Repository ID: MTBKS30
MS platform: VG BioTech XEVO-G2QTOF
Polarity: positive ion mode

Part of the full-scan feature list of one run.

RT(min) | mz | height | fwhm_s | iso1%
1.38 | 344.132 | 4.0e2 | 2 | -
1.39 | 201.953 | 7.8e2 | 1 | -
1.39 | 114.055 | 4.2e2 | 2 | -
1.39 | 439.983 | 5.4e2 | 1 | -
1.39 | 180.054 | 4.0e2 | 1 | -
1.39 | 148.060 | 5.8e2 | 4 | -
1.39 | 141.959 | 5.1e2 | 2 | -
1.39 | 291.955 | 3.9e2 | 1 | -
1.40 | 391.983 | 4.8e2 | 1 | -
1.40 | 394.975 | 4.4e2 | 2 | -
1.41 | 144.104 | 3.7e2 | 1 | -
1.41 | 435.980 | 3.8e2 | 1 | -
1.41 | 181.044 | 3.7e2 | 3 | -
1.41 | 158.961 | 3.7e2 | 3 | -
1.42 | 137.059 | 6.4e2 | 1 | -
1.43 | 201.959 | 7.1e2 | 1 | -
1.43 | 391.989 | 6.5e2 | 3 | -
1.43 | 180.051 | 3.9e2 | 1 | -
1.43 | 440.983 | 5.4e2 | 4 | -
1.44 | 439.984 | 6.6e2 | 1 | -
1.44 | 172.010 | 4.3e2 | 3 | 28
1.44 | 335.942 | 7.5e2 | 8 | -
1.44 | 291.950 | 5.8e2 | 0 | -
1.44 | 440.977 | 5.3e2 | 1 | -
1.44 | 409.025 | 8.8e2 | 2 | -
1.45 | 212.005 | 4.9e2 | 1 | -
1.45 | 409.019 | 8.1e2 | 1 | 26
1.45 | 251.067 | 4.3e2 | 0 | -
1.46 | 347.980 | 4.4e2 | 1 | -
1.46 | 198.149 | 9.5e2 | 5 | -
1.46 | 439.981 | 7.9e2 | 2 | -
1.46 | 291.953 | 5.0e2 | 1 | -
1.46 | 210.063 | 3.8e2 | 1 | -
1.46 | 148.060 | 7.1e2 | 2 | -
1.46 | 435.982 | 4.4e2 | 2 | -
1.46 | 141.959 | 3.6e2 | 2 | -
1.47 | 347.976 | 3.8e2 | 2 | -
1.47 | 154.086 | 6.7e2 | 2 | -
1.47 | 310.096 | 5.6e2 | 1 | -
1.47 | 263.954 | 6.8e2 | 2 | -
1.47 | 395.985 | 5.7e2 | 2 | -
1.48 | 232.990 | 4.5e2 | 1 | -
1.48 | 408.033 | 5.0e2 | 4 | -
1.48 | 137.060 | 8.7e2 | 4 | -
1.48 | 212.009 | 6.8e2 | 3 | 14
1.48 | 439.985 | 5.9e2 | 1 | -
1.49 | 310.092 | 3.9e2 | 1 | -
1.49 | 166.085 | 3.7e2 | 1 | -
1.49 | 440.982 | 1.1e3 | 3 | -
1.49 | 68.997 | 9.2e2 | 5 | -
1.49 | 231.993 | 4.7e2 | 1 | -
1.50 | 148.060 | 7.6e2 | 5 | -
1.50 | 144.102 | 7.3e2 | 7 | -
1.50 | 232.988 | 5.2e2 | 1 | -
1.50 | 112.011 | 4.9e2 | 5 | -
1.50 | 435.976 | 6.0e2 | 5 | -
1.50 | 309.099 | 5.4e2 | 2 | -
1.51 | 130.050 | 9.2e2 | 15 | -
1.51 | 682.908 | 4.9e2 | 4 | -
1.51 | 112.012 | 4.6e2 | 1 | -
1.51 | 391.993 | 6.1e2 | 1 | -
1.51 | 131.027 | 4.0e2 | 1 | -
1.51 | 409.030 | 6.7e2 | 1 | -
1.51 | 148.032 | 5.9e2 | 5 | -
1.51 | 309.092 | 5.0e2 | 2 | -
1.51 | 385.060 | 4.1e2 | 5 | -
1.52 | 439.980 | 9.6e2 | 3 | -
1.52 | 442.983 | 4.3e2 | 1 | -
1.52 | 347.979 | 5.5e2 | 3 | -
1.52 | 215.017 | 1.1e3 | 6 | -
1.52 | 212.007 | 6.9e2 | 3 | -
1.52 | 176.027 | 4.7e2 | 6 | -
1.52 | 231.997 | 4.4e2 | 1 | -
1.53 | 179.051 | 4.4e2 | 1 | -
1.53 | 212.010 | 6.6e2 | 1 | -
1.53 | 439.973 | 4.9e2 | 2 | -
1.53 | 408.034 | 4.8e2 | 1 | -
1.53 | 232.990 | 4.3e2 | 2 | -
1.54 | 309.097 | 4.1e2 | 4 | -
1.54 | 131.024 | 3.9e2 | 2 | -
1.54 | 391.981 | 4.8e2 | 1 | -
1.54 | 291.952 | 5.4e2 | 4 | -
1.54 | 210.061 | 4.7e2 | 2 | -
1.54 | 391.988 | 6.7e2 | 2 | -
1.56 | 212.008 | 5.1e2 | 1 | -
1.56 | 136.073 | 4.4e2 | 1 | -
1.57 | 193.037 | 5.7e2 | 2 | -
1.57 | 158.014 | 4.1e2 | 3 | -
1.57 | 391.981 | 3.9e2 | 2 | -
1.60 | 202.953 | 4.2e2 | 2 | -
1.61 | 202.949 | 3.9e2 | 1 | -
1.61 | 381.078 | 5.4e2 | 1 | -
1.61 | 335.935 | 4.1e2 | 1 | -
1.62 | 394.995 | 4.2e2 | 1 | -
1.62 | 263.957 | 9.1e2 | 9 | -
1.63 | 291.950 | 4.4e2 | 3 | -
1.63 | 202.952 | 4.9e2 | 1 | -
1.63 | 175.022 | 8.6e2 | 1 | -
1.64 | 123.056 | 4.2e2 | 1 | -
1.64 | 344.094 | 3.7e2 | 1 | -
1.65 | 438.974 | 4.8e2 | 1 | -
1.66 | 335.942 | 8.2e2 | 6 | 22
1.66 | 148.060 | 3.9e2 | 8 | -
1.66 | 141.958 | 7.4e2 | 8 | -
1.67 | 202.952 | 5.8e2 | 2 | -
1.67 | 241.156 | 3.7e2 | 1 | -
1.68 | 344.091 | 5.3e2 | 4 | -
1.68 | 291.953 | 4.4e2 | 1 | -
1.69 | 114.055 | 4.5e2 | 2 | -
1.69 | 230.988 | 5.9e2 | 4 | -
1.69 | 111.008 | 8.9e2 | 4 | 14
1.70 | 437.973 | 4.9e2 | 2 | -
1.73 | 202.951 | 4.3e2 | 3 | -
1.73 | 175.022 | 5.6e2 | 3 | -
1.73 | 393.975 | 3.7e2 | 1 | -
1.73 | 332.132 | 6.8e2 | 1 | -
1.74 | 230.984 | 3.7e2 | 0 | -
1.74 | 241.155 | 5.7e2 | 2 | -
1.74 | 130.050 | 6.2e2 | 1 | -
1.74 | 335.943 | 5.1e2 | 2 | -
1.75 | 332.135 | 8.6e2 | 2 | -
1.75 | 263.955 | 4.6e2 | 1 | -
1.75 | 111.005 | 4.6e2 | 1 | -
1.75 | 229.153 | 4.6e2 | 2 | -
1.76 | 183.085 | 5.2e2 | 1 | -
1.76 | 241.154 | 9.0e2 | 3 | -
1.76 | 166.058 | 5.0e2 | 4 | -
1.77 | 127.039 | 3.7e2 | 1 | -
1.77 | 393.978 | 3.6e2 | 1 | -
1.77 | 123.044 | 5.2e2 | 3 | -
1.78 | 147.043 | 6.6e2 | 3 | -
1.78 | 221.093 | 9.9e2 | 1 | -
1.78 | 183.084 | 7.7e2 | 2 | -
1.78 | 175.086 | 7.7e2 | 4 | -
1.78 | 166.086 | 3.6e2 | 2 | -
1.78 | 147.025 | 3.8e2 | 1 | -
1.79 | 202.177 | 4.3e2 | 1 | -
1.79 | 242.138 | 3.7e2 | 1 | -
1.80 | 221.091 | 9.2e2 | 4 | -
1.81 | 251.140 | 6.4e2 | 2 | -
1.81 | 147.029 | 6.2e2 | 5 | -
1.81 | 87.100 | 4.5e2 | 1 | -
1.81 | 251.138 | 7.3e2 | 2 | -
1.81 | 111.007 | 6.3e2 | 2 | -
1.81 | 142.122 | 4.1e2 | 3 | -
1.82 | 241.158 | 8.5e2 | 1 | -
1.82 | 307.082 | 4.3e2 | 3 | -
1.84 | 241.154 | 1.0e3 | 5 | -
1.85 | 202.951 | 5.3e2 | 5 | -
1.86 | 307.084 | 4.7e2 | 1 | -
1.86 | 251.139 | 4.7e2 | 1 | -
1.86 | 202.178 | 7.4e2 | 1 | -
1.86 | 201.956 | 4.1e2 | 3 | -
1.86 | 198.148 | 4.2e2 | 1 | 13
1.86 | 318.118 | 3.9e2 | 2 | -
1.87 | 136.061 | 4.4e2 | 3 | -
1.87 | 176.039 | 3.6e2 | 1 | -
1.87 | 202.955 | 3.8e2 | 1 | -
1.87 | 163.040 | 3.6e2 | 3 | -
1.88 | 229.156 | 4.4e2 | 1 | -
1.88 | 318.120 | 3.8e2 | 2 | -
1.88 | 241.154 | 8.6e2 | 3 | -
1.88 | 237.087 | 4.0e2 | 2 | -
1.88 | 202.952 | 5.6e2 | 3 | -
1.89 | 229.152 | 5.2e2 | 2 | -
1.90 | 147.029 | 5.1e2 | 1 | -
1.91 | 186.077 | 3.6e2 | 3 | -
1.91 | 251.138 | 4.4e2 | 1 | -
1.92 | 269.148 | 6.1e2 | 3 | -
1.92 | 152.056 | 6.7e2 | 3 | -
1.92 | 166.086 | 5.4e2 | 2 | -
1.93 | 203.183 | 7.4e2 | 3 | -
1.93 | 259.076 | 4.7e2 | 1 | -
1.93 | 142.122 | 7.8e2 | 3 | 12
1.93 | 269.151 | 4.0e2 | 1 | -
1.94 | 307.081 | 3.6e2 | 0 | -
1.94 | 201.169 | 3.8e2 | 1 | -
1.95 | 229.151 | 7.2e2 | 1 | -
1.95 | 186.076 | 4.9e2 | 2 | -
1.96 | 241.153 | 5.2e2 | 2 | -
1.96 | 120.081 | 4.8e2 | 3 | -
1.96 | 202.952 | 5.0e2 | 3 | -
1.96 | 326.139 | 3.9e2 | 1 | -
1.96 | 229.161 | 3.6e2 | 1 | -
1.97 | 308.090 | 5.6e2 | 3 | -
1.97 | 291.083 | 4.8e2 | 2 | -
1.97 | 476.121 | 7.7e2 | 4 | 24
1.97 | 120.079 | 5.4e2 | 1 | -
1.97 | 146.060 | 3.8e2 | 1 | -
1.98 | 229.155 | 5.5e2 | 1 | -
1.98 | 237.090 | 3.6e2 | 2 | -
1.98 | 237.086 | 5.2e2 | 2 | -
1.98 | 308.089 | 5.9e2 | 1 | -
1.98 | 605.228 | 4.6e2 | 2 | -
1.99 | 147.028 | 4.4e2 | 3 | -
1.99 | 259.076 | 4.9e2 | 1 | -
2.00 | 138.090 | 4.1e2 | 3 | -
2.00 | 123.044 | 4.2e2 | 3 | -
2.00 | 111.007 | 4.0e2 | 1 | -
2.01 | 151.037 | 4.3e2 | 1 | -
